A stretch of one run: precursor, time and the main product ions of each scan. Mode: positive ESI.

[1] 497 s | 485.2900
144.0753 | 5; 177.1188 | 7; 199.0947 | 5; 247.2051 | 6; 291.2299 | 5; 401.1653 | 4; 407.1991 | 8; 451.2351 | 7; 482.2805 | 4; 482.7876 | 10; 483.2833 | 8; 485.2896 | 100

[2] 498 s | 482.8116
121.0638 | 47; 133.0867 | 73; 177.1102 | 72; 209.1180 | 49; 247.2039 | 92; 309.2855 | 56; 363.1756 | 74; 391.1908 | 48; 407.2038 | 100; 451.2318 | 64

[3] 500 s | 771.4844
131.0706 | 1; 133.0863 | 2; 768.5063 | 1; 771.4860 | 100

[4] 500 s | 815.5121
644.3933 | 2; 815.5113 | 100

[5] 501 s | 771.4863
133.0874 | 1; 177.1110 | 1; 292.2347 | 1; 685.3658 | 1; 768.5186 | 1; 771.4860 | 100

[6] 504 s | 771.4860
165.0896 | 2; 767.4930 | 2; 767.9949 | 3; 768.4854 | 3; 771.4868 | 100

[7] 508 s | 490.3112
177.1108 | 8; 289.1595 | 4; 333.1890 | 8; 487.3040 | 7; 487.3587 | 12; 487.8034 | 7; 488.3115 | 4; 488.3612 | 4; 490.3098 | 100

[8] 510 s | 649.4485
646.3917 | 5; 646.8935 | 3; 649.4480 | 100

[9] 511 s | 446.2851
133.0836 | 7; 283.2628 | 28; 333.1946 | 9; 377.2177 | 9; 437.2387 | 7; 443.3292 | 14; 443.7808 | 9; 444.3394 | 8; 446.2852 | 100

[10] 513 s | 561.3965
201.1117 | 2; 561.3971 | 100

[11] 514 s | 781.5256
781.5262 | 100

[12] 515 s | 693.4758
693.4754 | 100

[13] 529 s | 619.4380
618.4627 | 2; 619.4382 | 100

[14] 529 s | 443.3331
296.3321 | 24; 309.2782 | 97; 310.2824 | 43; 323.2950 | 5; 443.3347 | 100

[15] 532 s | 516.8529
133.0859 | 47; 144.0743 | 26; 166.0881 | 49; 177.1125 | 47; 282.2795 | 100; 311.2948 | 31; 375.2021 | 24; 377.2150 | 24; 430.3884 | 29

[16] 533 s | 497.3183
133.0853 | 14; 144.0767 | 8; 177.1150 | 14; 283.2798 | 8; 377.2214 | 8; 494.3128 | 7; 497.3176 | 100

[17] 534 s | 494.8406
133.0849 | 20; 144.0748 | 10; 177.1095 | 13; 221.1418 | 10; 265.1711 | 14; 282.2788 | 100; 283.2843 | 23; 333.1880 | 11; 477.4097 | 14

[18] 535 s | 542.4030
261.1341 | 3; 542.4036 | 100

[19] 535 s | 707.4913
177.1117 | 2; 707.4905 | 100

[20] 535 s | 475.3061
133.0837 | 5; 166.0891 | 4; 238.1674 | 6; 255.2314 | 9; 282.2794 | 100; 283.2810 | 24; 311.2927 | 4; 472.2966 | 5; 473.3426 | 31; 475.3069 | 47

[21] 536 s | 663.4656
133.0887 | 1; 663.4658 | 100

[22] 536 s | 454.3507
453.2930 | 6; 453.7979 | 3; 454.3504 | 100

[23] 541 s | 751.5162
747.9703 | 3; 751.5156 | 100

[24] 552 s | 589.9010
133.0853 | 79; 144.0773 | 100; 166.0866 | 69; 177.1126 | 60; 188.1045 | 79

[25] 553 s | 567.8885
133.0863 | 100; 144.0737 | 33; 166.0884 | 29; 177.1103 | 74; 183.2163 | 25; 188.1015 | 63; 221.1409 | 26; 289.1605 | 38; 333.1885 | 55; 377.2159 | 48

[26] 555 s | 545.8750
133.0848 | 72; 144.0764 | 67; 177.1127 | 100; 188.0985 | 25; 286.2146 | 26; 333.1862 | 64; 377.2138 | 55

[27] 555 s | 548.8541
142.0647 | 7; 177.1148 | 21; 377.2120 | 10; 546.3752 | 8; 548.8543 | 100

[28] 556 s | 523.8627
133.0860 | 100; 134.0873 | 22; 144.0748 | 32; 166.0880 | 51; 177.1104 | 89; 289.1583 | 24; 333.1895 | 35; 377.2166 | 25; 457.3157 | 32

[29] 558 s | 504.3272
133.0834 | 8; 144.0766 | 11; 177.1123 | 8; 308.2928 | 4; 377.2224 | 5; 419.2154 | 4; 421.2383 | 4; 457.3138 | 4; 501.8132 | 5; 504.3271 | 100

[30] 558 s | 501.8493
133.0843 | 96; 144.0761 | 62; 177.1133 | 100; 209.0868 | 33; 243.1241 | 31; 333.1939 | 45; 375.2019 | 43; 377.2129 | 57; 399.2767 | 33; 421.2441 | 28; 463.2449 | 39; 479.2456 | 35

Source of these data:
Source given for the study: Homo sapiens
Mass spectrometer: maXis
Health: no asthma
Material: child mattress dust
Project: Mattress Dust
